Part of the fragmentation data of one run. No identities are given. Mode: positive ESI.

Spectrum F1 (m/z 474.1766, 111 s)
202.038	5
220.049	4
311.091	33
329.102	100
347.112	33

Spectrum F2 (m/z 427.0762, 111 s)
120.037	4
125.091	4
158.996	6
170.997	9
189.007	7
201.007	8
237.027	6
243.018	14
244.050	4
261.028	100
265.025	14
273.027	10
279.038	66
291.038	17
298.741	4
321.049	45
337.700	11
351.058	6
381.070	7
399.079	12
416.418	4
427.075	36

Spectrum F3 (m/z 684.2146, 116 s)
93.057	6
99.074	6
150.915	6
182.082	16
315.050	100
317.186	7
337.696	13
337.741	8
342.886	7
359.029	7
477.105	14

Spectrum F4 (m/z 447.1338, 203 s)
82.031	4
186.809	5
243.045	7
261.054	100
268.021	5
279.065	53
316.061	11
347.860	5
386.118	7
402.110	14
430.103	11
447.131	26

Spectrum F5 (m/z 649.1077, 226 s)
89.870	7
150.116	7
308.861	6
363.018	14
381.030	43
393.027	10
399.039	47
411.037	16
423.037	43
429.048	34
441.049	100
453.050	17
459.060	41
471.060	19
483.059	15
486.416	7
501.070	43
506.267	8
513.071	19
531.082	13
543.082	85
561.090	11

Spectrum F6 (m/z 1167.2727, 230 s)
88.889	6
103.922	5
227.113	7
429.050	10
441.050	18
453.047	7
471.057	8
513.073	17
531.080	10
543.081	31
551.118	6
569.126	50
585.124	28
587.137	100
603.131	59
777.116	8

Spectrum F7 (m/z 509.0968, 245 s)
219.017	16
237.028	25
251.044	6
289.061	7
307.071	5
319.047	9
337.060	22
361.059	7
403.072	4
463.091	100
481.102	32
504.120	4
509.098	12

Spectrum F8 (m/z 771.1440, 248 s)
219.018	9
237.028	13
261.007	4
289.001	4
303.017	5
315.018	7
329.032	6
387.038	4
405.049	52
423.060	100

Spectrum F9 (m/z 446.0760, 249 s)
219.017	13
237.028	26
249.113	4
261.008	7
279.018	4
289.001	7
297.009	4
303.018	6
311.025	3
315.018	13
329.033	8
333.029	3
387.039	5
405.049	52
423.060	100
446.077	5

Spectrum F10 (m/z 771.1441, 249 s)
219.017	8
237.028	15
261.006	4
289.002	5
303.017	3
311.022	3
315.017	8
329.033	6
387.038	4
405.049	52
423.060	100
441.071	3
446.074	3

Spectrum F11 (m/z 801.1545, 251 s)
59.892	4
73.996	4
219.017	13
237.027	26
256.296	4
291.018	7
292.058	5
315.017	7
329.033	6
345.028	14
359.044	9
364.281	5
405.049	45
417.049	11
423.060	88
435.059	50
453.070	100
775.989	5

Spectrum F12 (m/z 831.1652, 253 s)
219.017	11
237.028	13
291.018	5
309.027	3
319.013	4
333.027	6
341.034	4
345.028	12
359.044	7
363.037	3
417.048	8
435.059	53
453.070	100
476.087	4
495.122	3

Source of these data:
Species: Ficus carica
Mass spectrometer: Orbitrap Fusion
Study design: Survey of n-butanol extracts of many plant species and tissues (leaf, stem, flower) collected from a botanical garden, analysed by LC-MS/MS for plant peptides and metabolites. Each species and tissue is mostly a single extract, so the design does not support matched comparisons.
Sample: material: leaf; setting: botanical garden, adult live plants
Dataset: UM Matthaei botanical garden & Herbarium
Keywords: Plant peptides
